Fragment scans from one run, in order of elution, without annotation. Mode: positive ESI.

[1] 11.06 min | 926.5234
strong (>30%): 494.566 495.567
medium (5-30%): 184.893 226.950 229.074 294.936 362.925 366.948 394.249 421.242 430.914 449.281 469.938 496.568 508.585 601.285 692.841 697.332 765.506 855.843 859.536 922.011

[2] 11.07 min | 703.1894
strong (>30%): 158.966 226.952 245.165 362.921 430.916 498.902 640.457 700.475 701.392 701.473
medium (5-30%): 205.194 228.965 256.141 257.100 274.147 302.141 320.151 321.156 528.329 566.888 634.875 699.982

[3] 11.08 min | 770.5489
strong (>30%): 226.952
medium (5-30%): 158.964 265.959 294.939 298.861 345.214 362.931 409.146 430.908 495.311 498.900 498.950 520.361 566.888 634.873 700.480 701.469 702.868 738.769 754.457 766.393 767.374

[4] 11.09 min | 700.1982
strong (>30%): 158.967 226.951 320.147 362.920 416.206 430.913 445.257 498.899 528.330 566.883 640.453 697.641
medium (5-30%): 109.069 121.104 245.168 271.072 303.103 472.266 529.332 669.463 696.636 697.491

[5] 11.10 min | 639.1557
strong (>30%): 122.095 158.966 272.972 283.265 284.266 284.911 311.291 336.948 362.926 430.321 501.441 504.928 536.452 554.290 555.209 570.321 573.404 593.400 636.371 637.297 637.374 637.478

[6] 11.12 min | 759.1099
strong (>30%): 233.125 427.187 565.301 601.278 602.281 603.277
medium (5-30%): 234.132 391.218 428.193 429.187 438.203 440.199 463.163 465.160 566.307 567.296 604.278 605.273 731.402 733.401 739.430 755.462

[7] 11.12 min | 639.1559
strong (>30%): 123.120 181.121 203.113 226.949 229.008 230.984 236.140 283.258 362.920 379.249 409.010 417.205 425.292 449.323 473.300 509.276 569.316 570.315 575.360 588.882 637.394 637.448

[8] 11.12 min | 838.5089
strong (>30%): 226.951
medium (5-30%): 129.984 150.139 158.965 176.073 219.908 265.961 287.052 294.958 295.943 362.932 494.593 498.903 566.887 567.028 583.630 634.880 702.863 770.840 770.886 771.478 836.589

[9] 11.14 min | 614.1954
strong (>30%): 108.082 122.097 163.054 215.180 235.128 250.089 271.912 283.267 284.267 316.108 322.206 334.128 339.199 373.189 390.189 418.971 502.313 503.313 547.499 550.348 611.424 611.922

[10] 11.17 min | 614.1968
strong (>30%): 108.080 390.183 502.316 503.320 611.419
medium (5-30%): 122.093 158.966 165.018 199.136 230.074 239.093 281.047 316.108 316.228 341.023 353.977 378.907 391.186 392.204 453.199 611.335 612.174

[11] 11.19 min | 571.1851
strong (>30%): 535.433 536.435 569.312
medium (5-30%): 309.241 407.188 530.521 537.439 569.391
weak (<5%): 131.068 196.226 205.106 226.955 271.311 337.146 355.334 363.172 384.885 522.755 531.521 541.341 568.388 569.570

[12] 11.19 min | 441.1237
strong (>30%): 438.502 439.505
medium (5-30%): 284.296 377.963 438.235 438.335 439.233
weak (<5%): 140.145 158.965 167.003 167.068 240.264 242.282 255.124 275.101 371.291 395.372 402.367 437.360 437.922 438.017 439.347

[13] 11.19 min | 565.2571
strong (>30%): 158.965 226.950 362.926 430.913 547.331 563.436
medium (5-30%): 145.107 165.090 223.216 270.319 284.837 291.135 294.943 294.978 309.244 481.409 520.569 524.258 562.376 562.846 563.323 563.372

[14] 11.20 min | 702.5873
strong (>30%): 158.964 226.951 430.910
medium (5-30%): 136.119 159.973 177.137 213.013 227.969 229.140 233.206 259.177 343.088 362.925 375.188 432.938 459.322 460.326 498.896 576.334 640.909 669.463 700.474

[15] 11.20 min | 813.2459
strong (>30%): 535.267 536.271
medium (5-30%): 135.007 200.958 201.957 215.101 226.953 259.921 277.108 287.318 301.208 305.214 314.137 362.929 362.998 435.248 455.315 515.288 534.258 540.934 592.417 810.558

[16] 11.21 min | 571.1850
strong (>30%): 535.430 536.432 569.311
medium (5-30%): 124.118 133.033 163.001 181.123 309.242 310.236 311.286 354.366 358.895 362.922 363.167 371.134 385.205 530.526 537.437 567.505 568.488 568.601 569.383

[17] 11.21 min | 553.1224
strong (>30%): 497.277 498.278 551.354
medium (5-30%): 441.218 442.216 482.257 499.281 508.545 509.547 550.624 551.622
weak (<5%): 105.047 123.105 186.088 287.156 369.189 401.943 441.301 485.373 515.285 516.296 522.305

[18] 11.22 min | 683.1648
strong (>30%): 150.127 273.199 311.289 447.902 613.340 681.411 681.539
medium (5-30%): 120.087 219.949 226.951 399.275 403.201 415.920 418.860 468.889 483.800 510.852 523.606 576.391 614.335 614.432 618.456

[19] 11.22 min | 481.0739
strong (>30%): 441.296
medium (5-30%): 141.169 145.100 150.029 158.963 170.013 170.189 182.070 226.946 256.962 267.089 306.163 311.205 312.083 316.207 371.295 436.232 440.152 442.301 475.884 476.865 479.292

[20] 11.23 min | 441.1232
strong (>30%): 438.504 439.506
medium (5-30%): 315.156 438.240
weak (<5%): 117.058 172.119 177.107 194.980 202.167 242.287 306.951 353.300 355.856 370.652 372.167 372.289 396.152 407.241 413.056 420.703 430.020 439.261

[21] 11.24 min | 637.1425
strong (>30%): 362.928 430.910 501.328 537.307 571.406
medium (5-30%): 158.964 203.116 226.954 294.940 404.239 405.242 502.331 503.334 538.313 539.307 567.483 572.410 573.409 574.418 601.410 633.456 635.530

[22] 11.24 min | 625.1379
strong (>30%): 393.225 394.228 589.405 623.380
medium (5-30%): 127.116 149.131 158.965 226.949 227.126 282.313 291.192 293.153 321.202 340.353 350.948 393.460 394.139 443.001 469.334 503.039 520.579 590.412

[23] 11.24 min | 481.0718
strong (>30%): 256.268 441.293 442.305 464.509
medium (5-30%): 141.122 166.087 170.088 210.113 212.235 226.956 258.281 314.088 340.157 359.133 419.223 459.308 475.121 476.679 477.323 478.323 478.423 478.489

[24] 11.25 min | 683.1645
strong (>30%): 130.159 135.004 150.128 155.070 158.970 159.016 173.081 210.153 217.108 226.947 233.234 261.145 312.295 410.851 536.436 563.862 611.292 639.494 663.461 668.388 681.289 681.472

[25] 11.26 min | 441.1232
strong (>30%): 438.506 439.508
medium (5-30%): 214.247 215.054 259.079 265.966 270.313 312.925 315.154 329.188 371.170 373.158 399.249 402.492 438.244 438.406 438.744 439.145 439.244 439.311

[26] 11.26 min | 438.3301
strong (>30%): 121.065 134.998 175.148 226.962 284.307 304.930 316.166 358.350 369.083 371.166 389.853 393.263 406.214 435.260 435.415 436.234 436.267
medium (5-30%): 214.256 265.964 268.973 270.975 389.177

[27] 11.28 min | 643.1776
strong (>30%): 309.241 310.243 639.400 640.411
medium (5-30%): 158.965 226.955 235.130 321.203 357.178 404.228 501.326 502.335 503.334 536.429 537.444 540.297 571.405 572.407 573.407 574.421 607.447 641.403

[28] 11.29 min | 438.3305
strong (>30%): 103.038 185.884 198.225 214.252 217.096 242.283 253.877 270.316 301.184 314.313 315.104 329.170 353.121 357.137 369.182 371.167 371.829 375.283 380.269 429.468 435.291 438.330

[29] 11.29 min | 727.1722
strong (>30%): 133.985 173.078 174.080 184.944 226.951 329.180 352.837 379.202 388.851 420.891 437.273 460.811 567.341 572.414 592.808 657.374 664.458 685.427 719.846 724.421 724.494 724.976

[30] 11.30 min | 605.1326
strong (>30%): 309.240 569.393 570.398 571.392
medium (5-30%): 135.077 153.087 226.954 235.129 310.245 333.997 349.157 371.189 401.936 469.923 534.420 572.397 602.475 603.469 603.505 603.549

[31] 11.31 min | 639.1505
strong (>30%): 309.241 571.406 572.410
medium (5-30%): 133.090 195.225 200.953 203.122 207.141 214.154 223.200 225.223 226.951 255.231 265.960 283.258 345.160 535.424 573.409 635.499 636.421 637.392 637.469

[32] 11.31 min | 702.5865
strong (>30%): 226.952 362.925 430.916 498.902 566.880
medium (5-30%): 150.146 156.175 158.964 170.032 255.163 261.149 271.079 294.940 334.219 357.206 401.926 503.259 565.504 567.405 571.412 620.925 700.477

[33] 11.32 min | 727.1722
strong (>30%): 140.067 183.068 184.923 204.984 226.953 252.884 315.225 320.865 331.184 366.278 369.206 427.285 430.924 463.258 519.359 589.492 592.813 593.194 685.436 723.477 725.456 725.511

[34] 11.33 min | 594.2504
strong (>30%): 287.259 517.402 525.293 591.499
medium (5-30%): 130.132 149.139 217.199 223.207 223.251 226.952 237.223 255.231 256.234 269.245 282.320 288.263 310.232 320.876 388.857 553.441 591.578 592.502

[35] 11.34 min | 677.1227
strong (>30%): 309.241 606.379 607.364
medium (5-30%): 123.099 126.118 130.159 226.958 252.874 270.977 310.243 325.175 355.160 357.165 391.218 404.915 569.389 571.411 605.374 605.480 610.364 641.429 675.503

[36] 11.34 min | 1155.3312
strong (>30%): 571.409 573.409 605.373 607.368
medium (5-30%): 226.955 309.242 362.927 535.450 569.394 570.401 572.412 574.409 606.377 608.368 609.369 610.366
weak (<5%): 183.179 341.282 401.937 469.936 634.935 643.426

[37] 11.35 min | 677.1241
strong (>30%): 309.240
medium (5-30%): 129.144 130.160 226.949 287.257 310.243 325.177 355.163 357.163 391.136 430.913 472.942 570.386 571.417 606.370 607.367 608.359 641.403 643.411 674.711 675.337 675.571

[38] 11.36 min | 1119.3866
strong (>30%): 571.409 572.413 573.410
medium (5-30%): 574.408
weak (<5%): 226.954 309.240 535.431 566.887 575.405

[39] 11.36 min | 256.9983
strong (>30%): 174.091 190.908 202.113 207.215 211.124 228.147

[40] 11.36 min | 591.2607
strong (>30%): 255.230 287.259 525.283 589.392
medium (5-30%): 124.127 153.094 158.968 173.078 184.889 230.927 237.220 269.242 288.261 320.682 325.168 455.302 512.465 523.444 526.303 588.396 588.513 589.436

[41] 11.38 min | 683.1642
strong (>30%): 679.388 680.393 681.381
medium (5-30%): 132.987 136.110 137.107 138.091 226.952 246.139 287.264 305.155 308.949 309.240 338.287 392.264 446.800 556.303 573.400 607.474 643.407 680.445 681.477

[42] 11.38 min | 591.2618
strong (>30%): 181.089 184.892 205.196 222.920 226.976 248.204 255.234 269.240 281.308 287.257 309.241 457.259 525.286 554.366 588.393 589.381 589.436
medium (5-30%): 207.140 256.235 270.250 291.185 325.249

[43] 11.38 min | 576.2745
strong (>30%): 573.407 574.408
medium (5-30%): 572.412
weak (<5%): 309.238 535.422 573.343

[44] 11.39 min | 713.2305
strong (>30%): 226.949 711.426
medium (5-30%): 122.098 146.005 156.952 158.968 164.143 230.093 235.139 245.085 271.079 285.089 301.125 311.202 311.293 389.259 391.197 425.345 455.304 493.231 710.108 711.576

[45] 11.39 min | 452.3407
strong (>30%): 107.009 139.147 171.008 213.103 230.084 317.139 317.919 322.009 337.866 381.296 385.225 401.306 407.333 411.371 413.262 417.428 419.745 436.233 436.495 437.385 449.274 450.215

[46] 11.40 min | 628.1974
strong (>30%): 255.230 287.257
medium (5-30%): 95.087 122.097 129.134 150.131 151.150 155.996 185.155 223.205 237.219 238.227 256.232 260.175 269.242 270.246 283.127 288.267 315.178 553.357 625.417 626.399

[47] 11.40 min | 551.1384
strong (>30%): 130.160 144.078 155.073 184.179 185.158 205.197 237.220 255.227 256.261 287.149 362.926 368.979 469.179 480.410 481.266 485.369 486.076 503.237 508.544 509.540 549.346 549.473

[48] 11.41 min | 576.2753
strong (>30%): 573.408 574.409
medium (5-30%): 254.280 312.323 535.422 572.413 573.849
weak (<5%): 122.091 193.083 217.081 223.205 226.955 270.309 312.348 437.235 441.290 463.339 492.536 509.433 536.431 542.357 574.472

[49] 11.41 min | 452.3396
strong (>30%): 178.990 180.102 184.887 185.044 214.252 226.254 226.955 240.274 242.287 257.240 285.093 297.991 329.105 337.852 369.075 385.143 413.258 449.195 449.399 450.201 450.277 452.341

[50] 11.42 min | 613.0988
strong (>30%): 609.366 610.363 611.370 611.415
medium (5-30%): 108.082 109.100 147.123 155.145 226.946 233.116 243.948 256.213 270.058 282.327 294.934 318.026 348.213 442.080 521.778 571.401 573.393 609.080

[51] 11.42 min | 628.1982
strong (>30%): 287.258
medium (5-30%): 95.086 127.114 150.137 159.143 160.147 171.186 183.182 205.211 217.105 223.204 226.954 234.164 237.220 255.232 269.249 288.264 542.228 553.361 561.253 624.675 625.381

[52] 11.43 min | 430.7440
strong (>30%): 226.952
medium (5-30%): 90.974 121.062 149.020 158.967 184.885 226.893 245.052 311.294 343.170 345.142 371.243 427.718 428.274 428.722
weak (<5%): 109.971 305.090 320.883 362.192 363.269 428.232 429.233

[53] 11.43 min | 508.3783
strong (>30%): 102.093 127.036 143.089 158.154 181.194 202.082 226.950 240.265 256.263 270.333 280.975 283.171 285.303 298.174 421.231 437.232 441.298 469.331 499.062 505.549 506.520 506.581

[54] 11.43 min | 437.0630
strong (>30%): 134.096 158.968 184.892 186.224 215.259 242.287 256.127 265.963 270.313 275.838 295.007 307.228 307.311 320.858 323.064 349.139 363.333 371.163 374.270 435.042 435.227 435.373

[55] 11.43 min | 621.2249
strong (>30%): 207.099 235.130 304.270 619.405 619.460 619.494
medium (5-30%): 211.060 226.949 236.129 269.264 274.191 291.190 300.170 322.303 478.357 520.581 577.421 617.497 618.415 618.562 619.367 619.612

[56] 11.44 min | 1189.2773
strong (>30%): 605.370 606.374 607.367
medium (5-30%): 226.952 309.246 569.396 570.399 571.390 572.394 608.370 609.365 610.362
weak (<5%): 155.090 209.041 264.938 310.241 421.158 431.054 465.206 543.318 606.093 1124.308

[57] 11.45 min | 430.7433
strong (>30%): 158.965 226.952
medium (5-30%): 149.020 171.134 226.810 229.949 231.137 244.078 252.880 293.175 297.107 301.130 311.293 312.304 313.261 352.196 362.193 374.268 387.257 390.951 425.836 429.175

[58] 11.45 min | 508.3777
strong (>30%): 162.831 255.069 256.260 256.299 270.319 306.138 366.135 397.233 437.240 441.297 443.875 469.341 505.335 505.545 506.561
medium (5-30%): 257.270 265.966 320.884 379.166 469.393 470.342 498.312

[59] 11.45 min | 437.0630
strong (>30%): 144.096 149.027 151.151 180.218 184.894 198.955 232.977 233.074 252.877 264.056 362.936 371.158 375.270 397.237 403.361 413.702 421.666 434.282 435.101 435.226 435.293 435.336

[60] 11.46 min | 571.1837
strong (>30%): 535.435 536.443 569.315
medium (5-30%): 122.101 125.132 158.969 181.133 184.894 226.951 237.222 249.191 265.961 296.949 311.264 357.342 503.435 530.524 567.489 567.630 568.491 569.397 569.472

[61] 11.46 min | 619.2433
strong (>30%): 235.131 617.466
medium (5-30%): 108.077 149.092 179.108 207.097 279.198 287.254 288.265 291.195 292.199 293.213 304.271 394.267 447.375 475.416 519.361 521.031 533.525 586.381 617.394 617.510

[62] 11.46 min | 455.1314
strong (>30%): 452.518 453.521
medium (5-30%): 121.034 140.145 181.117 184.887 250.951 253.115 275.106 279.237 361.160 371.175 380.015 385.184 413.266 417.315 420.212 435.405 453.237 453.285 453.372 455.132

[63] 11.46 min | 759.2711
strong (>30%): 173.079 226.954 265.967 343.238 423.199 535.320 556.872 621.466 647.452 648.443 756.462 757.449 757.536
medium (5-30%): 155.083 218.110 282.964 346.260 407.279 623.261 627.406 640.791 683.375

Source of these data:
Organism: Cyanobacteria
Mass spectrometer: maXis
Study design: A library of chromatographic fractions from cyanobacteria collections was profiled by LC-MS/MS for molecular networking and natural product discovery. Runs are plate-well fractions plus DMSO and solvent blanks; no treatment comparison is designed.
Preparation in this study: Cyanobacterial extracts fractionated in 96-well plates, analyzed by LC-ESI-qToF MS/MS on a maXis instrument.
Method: LC-ESI-qToF MS/MS, maXis
Data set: Cyanobacteria
Repository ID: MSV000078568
